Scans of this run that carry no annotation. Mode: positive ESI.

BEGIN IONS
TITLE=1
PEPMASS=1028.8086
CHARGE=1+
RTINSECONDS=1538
764.531 100
1028.800 69
968.598 52
504.404 34
946.686 30
1010.845 22
845.610 19
998.858 18
969.771 16
746.642 15
522.336 12
844.633 10
982.778 8
950.813 6
END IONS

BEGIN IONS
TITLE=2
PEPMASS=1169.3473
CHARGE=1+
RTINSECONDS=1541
1051.078 100
1151.874 89
1052.034 56
1152.899 32
1052.912 31
1109.965 31
1025.807 30
1024.896 27
1122.024 25
831.162 25
1027.055 25
1154.119 24
882.929 22
1070.304 21
END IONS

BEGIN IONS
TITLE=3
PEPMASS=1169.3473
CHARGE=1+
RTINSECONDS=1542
1051.868 100
1024.830 82
1150.992 73
1050.826 48
1025.918 44
1151.862 37
1052.784 32
1083.574 32
1109.090 28
1101.777 27
885.630 24
1100.614 22
1152.824 21
463.262 20
END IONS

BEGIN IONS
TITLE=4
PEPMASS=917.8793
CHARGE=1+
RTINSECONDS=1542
367.334 100
605.601 43
917.880 37
338.307 9
268.301 5
618.596 2
101.985 2
367.402 1
END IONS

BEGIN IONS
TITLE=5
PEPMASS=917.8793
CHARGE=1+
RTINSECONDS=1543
605.865 100
899.849 18
618.587 3
580.581 2
338.332 2
917.888 2
268.313 1
END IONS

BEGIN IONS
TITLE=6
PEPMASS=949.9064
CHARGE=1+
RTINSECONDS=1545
399.654 100
605.624 72
606.264 44
268.301 3
931.815 2
338.415 1
END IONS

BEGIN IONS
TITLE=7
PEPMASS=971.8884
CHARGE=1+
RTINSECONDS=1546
940.019 100
940.972 38
840.953 5
954.012 4
896.011 3
634.695 2
954.976 2
END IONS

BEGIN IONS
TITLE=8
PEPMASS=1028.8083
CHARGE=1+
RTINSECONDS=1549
764.638 100
995.880 72
946.701 52
996.912 51
1010.206 46
998.811 35
442.390 35
969.911 34
969.118 34
1010.876 26
766.697 25
888.006 24
960.840 21
956.639 17
END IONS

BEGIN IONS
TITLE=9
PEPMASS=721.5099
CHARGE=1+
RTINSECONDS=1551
184.074 100
185.079 14
675.935 10
320.833 7
390.881 7
397.279 7
543.622 6
421.660 6
207.020 6
204.137 6
267.328 6
242.218 6
540.593 6
525.117 6
END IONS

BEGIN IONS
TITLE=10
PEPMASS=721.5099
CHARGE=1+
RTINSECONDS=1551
184.054 100
703.622 60
397.374 58
702.771 36
597.649 33
661.386 28
639.164 27
704.426 21
185.085 20
439.400 15
663.588 15
639.871 14
581.590 13
653.387 12
END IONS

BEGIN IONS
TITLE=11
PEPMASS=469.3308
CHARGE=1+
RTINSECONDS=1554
329.138 100
451.367 14
387.279 13
411.223 12
326.124 9
311.343 6
409.344 5
460.384 5
452.322 5
305.374 4
213.173 4
384.263 4
329.747 3
352.223 3
END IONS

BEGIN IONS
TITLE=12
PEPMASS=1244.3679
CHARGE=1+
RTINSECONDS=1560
1226.839 100
896.735 76
897.778 60
1228.026 55
922.793 50
1162.558 43
923.739 42
1185.395 36
1160.851 30
615.024 20
506.266 17
924.908 17
1163.789 16
905.273 16
END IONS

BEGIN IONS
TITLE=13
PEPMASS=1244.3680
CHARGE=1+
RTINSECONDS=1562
923.765 100
1226.576 77
1162.543 75
922.783 74
896.917 60
1242.816 43
938.371 39
1067.251 34
1184.172 33
924.681 30
1185.150 26
1225.046 25
981.855 21
713.693 19
END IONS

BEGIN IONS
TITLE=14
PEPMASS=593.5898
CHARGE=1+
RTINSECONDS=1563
281.138 100
353.308 50
309.297 49
225.100 38
263.238 31
155.062 31
169.095 27
141.019 26
337.297 26
127.038 24
183.097 20
197.128 17
327.408 14
113.122 13
END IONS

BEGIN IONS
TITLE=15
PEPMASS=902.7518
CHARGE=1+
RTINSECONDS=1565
184.074 100
185.078 20
186.079 6
125.000 3
167.980 2
441.242 2
184.104 2
185.991 2
506.262 2
859.619 1
184.101 1
END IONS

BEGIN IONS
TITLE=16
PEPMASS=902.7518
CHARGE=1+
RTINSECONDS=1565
183.997 100
506.294 39
599.297 24
185.018 20
620.635 19
646.581 17
859.675 14
645.602 11
441.220 11
621.354 11
884.904 7
185.953 7
555.409 6
842.590 6
END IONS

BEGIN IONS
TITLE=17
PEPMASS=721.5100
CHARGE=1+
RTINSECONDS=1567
184.074 100
185.078 14
559.027 9
706.066 8
627.844 8
670.871 7
705.802 7
583.984 7
394.195 7
324.034 7
666.278 6
152.056 6
242.062 6
344.422 6
END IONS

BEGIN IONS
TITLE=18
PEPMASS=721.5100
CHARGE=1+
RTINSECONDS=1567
184.076 100
703.781 54
661.301 48
397.283 47
597.493 43
702.916 40
595.312 37
663.590 34
639.437 31
437.212 31
519.369 24
497.455 22
366.357 21
704.685 20
END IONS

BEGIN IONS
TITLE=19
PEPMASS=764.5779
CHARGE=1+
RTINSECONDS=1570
493.404 100
547.445 40
521.417 40
465.350 38
519.431 30
575.478 28
747.620 22
746.565 18
495.417 13
745.505 11
603.554 4
491.398 3
497.471 3
549.536 2
END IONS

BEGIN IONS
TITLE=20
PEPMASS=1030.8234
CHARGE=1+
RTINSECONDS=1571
948.699 100
766.507 57
971.754 33
848.022 22
504.345 19
962.729 18
970.682 16
748.522 15
1012.641 13
972.670 13
1000.933 12
984.929 11
969.810 8
1011.811 8
END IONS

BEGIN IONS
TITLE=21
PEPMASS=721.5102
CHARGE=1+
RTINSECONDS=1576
184.074 100
185.079 20
595.348 11
333.232 10
695.012 7
136.070 7
364.398 7
535.677 7
338.348 7
96.875 6
364.340 6
378.122 6
107.052 6
END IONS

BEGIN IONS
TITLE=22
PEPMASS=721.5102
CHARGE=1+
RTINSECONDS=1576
183.960 100
595.457 87
703.767 80
702.795 56
663.418 49
704.598 44
397.330 41
639.495 40
581.544 37
661.634 29
623.648 26
597.689 24
463.363 23
185.156 20
END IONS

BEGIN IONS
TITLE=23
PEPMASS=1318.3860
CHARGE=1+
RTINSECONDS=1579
309.966 100
1301.145 86
724.824 53
1267.010 48
1261.538 41
1157.890 29
1302.054 22
1273.562 15
895.809 12
1150.803 11
1080.746 6
596.615 3
END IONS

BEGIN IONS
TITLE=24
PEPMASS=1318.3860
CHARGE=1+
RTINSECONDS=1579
1300.043 100
1255.173 72
562.771 64
1256.327 46
1276.002 45
875.770 42
991.750 36
1260.368 28
938.580 12
END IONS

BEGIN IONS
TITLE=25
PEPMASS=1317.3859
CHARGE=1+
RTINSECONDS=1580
1299.159 100
1245.279 31
686.356 27
1282.042 26
1257.165 21
1268.066 20
1259.808 17
906.857 16
1273.266 10
1269.162 8
1038.804 7
1226.891 5
1010.877 5
1196.954 4
END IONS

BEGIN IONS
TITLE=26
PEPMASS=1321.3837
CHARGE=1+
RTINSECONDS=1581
1304.064 100
1277.235 62
1160.482 56
916.680 54
1149.196 45
747.198 35
1253.418 34
1302.675 34
596.516 30
1125.747 27
965.269 26
1261.659 20
1239.259 14
1265.522 14
END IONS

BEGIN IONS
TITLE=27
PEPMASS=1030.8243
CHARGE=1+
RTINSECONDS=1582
766.614 100
962.815 91
948.849 70
1012.034 38
970.784 35
504.444 35
1000.919 32
998.695 31
748.696 26
988.256 23
1013.786 22
552.238 20
1012.824 18
972.075 17
END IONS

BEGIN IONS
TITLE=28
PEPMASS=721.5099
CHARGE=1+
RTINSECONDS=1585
184.044 100
703.645 96
663.328 68
597.494 45
366.369 41
397.322 39
364.409 37
702.955 35
639.179 34
437.311 32
581.541 30
685.478 28
465.305 28
660.849 25
END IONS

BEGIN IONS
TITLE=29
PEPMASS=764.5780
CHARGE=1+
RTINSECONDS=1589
746.664 100
493.490 48
521.447 34
495.486 23
549.556 22
523.519 20
745.637 18
467.462 17
497.570 16
491.364 15
519.530 11
747.714 10
705.514 10
465.390 9
END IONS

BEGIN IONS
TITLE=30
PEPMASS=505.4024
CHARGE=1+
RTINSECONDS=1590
487.451 100
252.994 65
488.445 64
423.140 48
445.226 36
496.921 31
447.457 24
361.340 19
446.124 18
417.257 16
437.197 15
486.458 12
291.270 12
167.103 11
END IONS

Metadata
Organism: Homo sapiens
Mass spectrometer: LTQ Orbitrap Velos
Preparation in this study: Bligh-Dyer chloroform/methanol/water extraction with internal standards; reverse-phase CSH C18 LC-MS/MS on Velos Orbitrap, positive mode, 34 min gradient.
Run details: material: cells; time: 48 h; strain: HEK293T; treatment: viral protein orf7a plasmid
Dataset: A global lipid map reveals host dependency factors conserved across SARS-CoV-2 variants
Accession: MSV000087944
